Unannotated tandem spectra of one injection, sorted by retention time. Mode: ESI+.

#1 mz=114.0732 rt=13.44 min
72.9371;999,
73.0467;42,
90.9476;640,
91.0572;155,
108.9581;167

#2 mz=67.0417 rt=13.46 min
53.0025;625,
55.6124;318,
55.8837;343,
65.0388;999

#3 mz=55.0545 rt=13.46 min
53.0025;217,
53.0389;398,
55.0545;999

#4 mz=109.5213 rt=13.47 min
72.9369;32,
77.9984;43,
86.0062;38,
87.0039;999,
90.9475;31,
96.0091;273

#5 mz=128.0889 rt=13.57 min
59.0314;55,
62.9899;107,
75.0259;63,
77.0417;944,
79.0210;48,
81.0002;175,
82.0651;107,
85.0068;43,
93.0365;379,
96.9950;53,
100.0756;37,
105.0729;999,
121.0678;40,
128.0885;97

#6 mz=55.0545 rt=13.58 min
53.0026;173,
53.0389;354,
53.1326;20,
55.0545;999

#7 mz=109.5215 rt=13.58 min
67.0543;24,
72.9370;30,
77.9986;46,
86.0063;43,
87.0039;999,
90.9474;28,
96.0092;240

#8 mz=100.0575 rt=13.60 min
59.0313;180,
61.0105;140,
62.9898;84,
75.0260;140,
77.0417;999,
79.0210;212,
81.0003;89,
88.0041;89,
89.0019;100,
93.0365;493,
95.0158;64,
97.0095;93,
98.0072;95,
100.0576;240

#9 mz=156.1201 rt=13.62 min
72.9371;53,
73.9375;25,
77.0416;111,
87.0623;23,
90.9476;28,
93.0365;47,
105.0729;999,
113.9636;61,
114.9650;60,
121.0680;25,
123.0833;37,
131.9740;44,
132.9761;48,
133.1042;357

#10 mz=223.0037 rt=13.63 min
178.0314;127,
187.0278;38,
188.0351;999,
194.0065;21,
223.0038;464

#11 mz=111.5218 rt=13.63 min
55.0545;24,
57.9350;31,
69.0699;22,
70.9418;160,
78.9985;24,
79.9964;31,
88.0041;851,
88.9523;113,
89.0018;526,
97.0095;999,
98.0071;679,
106.0148;88,
107.0124;96,
109.0277;61

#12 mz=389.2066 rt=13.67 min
69.0699;35,
71.0854;31,
81.0697;31,
83.0853;21,
95.0854;22,
109.1011;26,
151.1118;23,
184.0730;226,
185.0774;20,
353.2290;999,
389.2051;190

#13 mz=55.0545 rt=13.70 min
53.0025;198,
53.0389;353,
55.0545;999

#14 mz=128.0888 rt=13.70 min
59.0313;48,
61.0106;31,
62.9899;119,
75.0260;74,
77.0417;999,
79.0209;49,
81.0002;164,
82.0652;61,
93.0366;319,
96.9951;61,
105.0729;937,
121.0677;28,
123.0835;35,
128.0889;89

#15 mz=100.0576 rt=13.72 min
59.0314;176,
61.0106;173,
62.9899;85,
75.0260;152,
77.0416;999,
79.0209;224,
81.0002;71,
88.0041;68,
89.0019;69,
93.0366;448,
95.0158;80,
97.0095;59,
98.0073;74,
100.0576;179

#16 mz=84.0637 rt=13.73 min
56.0498;999

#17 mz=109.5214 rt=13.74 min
72.9370;29,
77.9985;53,
86.0063;36,
87.0040;999,
90.9476;26,
96.0092;212

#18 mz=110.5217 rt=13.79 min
72.9370;37,
77.9985;48,
87.0039;999,
88.0041;486,
90.9475;32,
96.0091;215,
97.0094;549,
106.0147;69,
108.0275;27

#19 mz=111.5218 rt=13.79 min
57.9350;29,
69.0698;24,
70.0651;35,
70.9417;75,
78.9988;29,
79.9964;22,
88.0041;798,
88.9521;54,
89.0017;496,
97.0094;999,
98.0071;644,
106.0146;115,
107.0126;74,
109.0277;58

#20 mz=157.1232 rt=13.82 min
57.9349;22,
74.9374;271,
77.0415;38,
78.0412;38,
92.9479;151,
105.0728;238,
106.0722;149,
106.0766;129,
110.9586;38,
115.9639;999,
116.9716;30,
133.1041;38,
133.9745;485,
134.1058;95

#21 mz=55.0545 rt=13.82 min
53.0025;172,
53.0137;23,
53.0388;392,
55.0545;999

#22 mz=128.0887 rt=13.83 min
59.0313;56,
61.0106;34,
62.9898;110,
75.0260;67,
77.0416;999,
79.0208;36,
81.0002;157,
82.0650;41,
93.0365;351,
96.9951;49,
105.0729;938,
121.0678;31,
123.0834;36,
128.0888;71

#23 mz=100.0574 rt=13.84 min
59.0314;159,
59.0493;27,
61.0106;131,
62.9898;70,
75.0260;120,
77.0051;29,
77.0416;999,
79.0209;188,
81.0002;80,
93.0366;392,
95.0157;57,
96.9950;33,
97.0093;37,
100.0576;158

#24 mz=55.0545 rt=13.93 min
51.4370;25,
53.0025;153,
53.0389;383,
55.0545;999

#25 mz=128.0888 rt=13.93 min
59.0313;60,
61.0106;40,
62.9898;126,
75.0260;64,
77.0416;999,
79.0209;46,
81.0002;149,
93.0365;382,
95.0522;29,
96.9950;65,
105.0729;986,
121.0679;28,
123.0836;42,
128.0888;92

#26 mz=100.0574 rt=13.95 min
59.0313;150,
61.0106;140,
62.9898;76,
75.0260;120,
77.0051;20,
77.0416;999,
79.0209;203,
81.0001;77,
93.0365;360,
95.0158;54,
96.9950;39,
100.0575;208

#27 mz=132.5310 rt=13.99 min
79.9965;44,
86.0963;53,
88.0043;80,
89.0018;799,
91.0540;25,
92.0795;28,
97.0095;94,
98.0071;999,
101.0115;48,
107.0125;144,
110.0252;55,
115.9642;28,
117.9593;204,
118.9671;57

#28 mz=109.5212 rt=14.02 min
72.9370;27,
77.9985;49,
86.0063;34,
87.0039;999,
90.9476;26,
96.0091;232

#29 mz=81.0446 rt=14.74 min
54.0341;999,
79.0542;780

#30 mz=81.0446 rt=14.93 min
54.0340;999,
79.0544;840

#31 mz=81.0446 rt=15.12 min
53.0388;57,
54.0341;999,
61.0548;36,
81.0447;487

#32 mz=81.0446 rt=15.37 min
54.0341;999,
56.9336;42,
79.0541;84,
81.0450;487

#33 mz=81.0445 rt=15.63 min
53.9978;29,
54.0341;999,
79.0542;50,
81.0448;441

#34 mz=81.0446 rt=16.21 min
54.0341;999,
79.0541;53,
81.0448;382

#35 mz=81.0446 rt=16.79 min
50.8237;121,
54.0342;999,
74.3428;131,
75.3946;147,
81.0451;726

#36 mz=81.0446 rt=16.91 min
53.9343;26,
54.0341;999,
79.0541;55,
81.0448;452

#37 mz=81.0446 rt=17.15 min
54.0341;999,
79.0545;683

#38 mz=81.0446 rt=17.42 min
52.9088;666,
58.9663;693,
79.0541;999

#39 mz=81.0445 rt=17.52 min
53.0389;31,
54.0341;999,
79.0542;57,
81.0448;440

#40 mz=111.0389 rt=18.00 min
78.9985;37,
87.0043;26,
88.0041;676,
97.0094;999,
106.0145;140,
109.0277;46

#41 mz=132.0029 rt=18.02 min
62.9292;226,
88.0041;981,
89.0018;568,
90.9765;85,
97.0094;999,
98.0071;639,
106.0147;112,
107.0124;50,
109.0277;80,
115.9639;228,
116.9719;72,
117.9593;121,
118.0336;62,
121.9660;199

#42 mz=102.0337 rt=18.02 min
56.9650;999,
70.0124;24,
79.0178;288,
87.0677;23,
88.0230;285,
97.0283;25

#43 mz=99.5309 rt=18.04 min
53.9953;28,
55.0418;28,
55.0544;55,
56.9426;51,
56.9651;59,
57.9350;343,
58.9610;33,
63.0331;31,
72.9369;43,
74.8764;36,
88.0040;804,
97.0095;999

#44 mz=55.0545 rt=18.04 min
53.0025;191,
53.0389;355,
55.0545;999

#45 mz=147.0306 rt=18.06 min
55.9346;29,
64.9274;75,
97.0074;39,
105.9534;27,
122.0191;34,
123.9642;549,
124.0147;999,
128.9505;94,
142.0253;185,
147.0307;59

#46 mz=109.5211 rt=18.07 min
72.9370;31,
77.9983;31,
86.0062;42,
87.0039;999,
90.9476;21,
96.0091;282

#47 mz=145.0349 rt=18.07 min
62.9292;149,
71.0491;30,
97.0075;50,
99.0439;121,
103.9553;43,
121.9659;999,
122.0190;717,
127.0387;39

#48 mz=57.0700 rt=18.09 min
53.0025;999

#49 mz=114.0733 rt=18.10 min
72.9371;999,
90.9476;426,
108.9581;64

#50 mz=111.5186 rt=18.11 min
55.9346;64,
57.9350;44,
70.9418;903,
70.9578;370,
88.0041;942,
88.9522;484,
88.9682;234,
89.0017;664,
97.0094;999,
98.0071;777,
106.0146;118,
106.9629;109,
107.0124;95,
109.0276;70

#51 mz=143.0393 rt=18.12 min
55.9346;83,
56.9425;70,
72.9370;146,
73.9375;90,
79.0177;179,
88.0230;188,
90.9477;85,
97.0074;204,
113.9634;80,
114.9656;160,
118.9671;235,
119.9674;205,
120.0234;999,
132.9764;138

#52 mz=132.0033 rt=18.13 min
72.9370;999,
86.0963;48,
88.0041;320,
89.0018;184,
90.9031;349,
90.9475;659,
97.0094;342,
98.0071;198,
99.0031;218,
108.9137;46,
108.9581;173,
113.9635;582,
115.9639;67,
122.0191;427

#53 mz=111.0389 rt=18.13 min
57.9350;33,
72.9369;22,
78.9985;34,
87.0039;207,
88.0040;757,
96.0091;66,
97.0094;999,
106.0146;153,
109.0276;34

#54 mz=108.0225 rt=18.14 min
68.9427;32,
76.0013;28,
80.0495;24,
81.0446;148,
85.0067;999,
94.0120;300,
97.0093;31,
106.0302;61

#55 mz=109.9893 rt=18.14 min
72.9370;35,
77.9984;34,
87.0039;999,
90.9475;25,
96.0091;270,
108.0272;27

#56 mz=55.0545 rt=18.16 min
51.0234;15,
53.0025;161,
53.0389;421,
55.0545;999

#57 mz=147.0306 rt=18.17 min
55.9346;43,
64.9274;42,
88.9682;35,
97.0075;30,
122.0190;45,
123.9642;271,
124.0147;999,
128.9505;181,
142.0253;161,
147.0307;42

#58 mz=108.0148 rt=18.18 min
68.9427;31,
76.0010;25,
80.0494;27,
81.0447;226,
85.0067;999,
88.0041;27,
94.0120;310,
97.0090;32,
106.0303;55

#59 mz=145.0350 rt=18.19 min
62.9292;87,
71.0491;42,
97.0075;64,
99.0439;152,
103.9553;27,
121.9660;488,
122.0190;999,
127.0388;42,
145.0365;20

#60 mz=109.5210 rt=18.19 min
72.9369;38,
77.9986;47,
86.0062;28,
87.0039;999,
90.9476;28,
96.0092;305

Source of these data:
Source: Homo sapiens
Method: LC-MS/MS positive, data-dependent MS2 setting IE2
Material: serum
Data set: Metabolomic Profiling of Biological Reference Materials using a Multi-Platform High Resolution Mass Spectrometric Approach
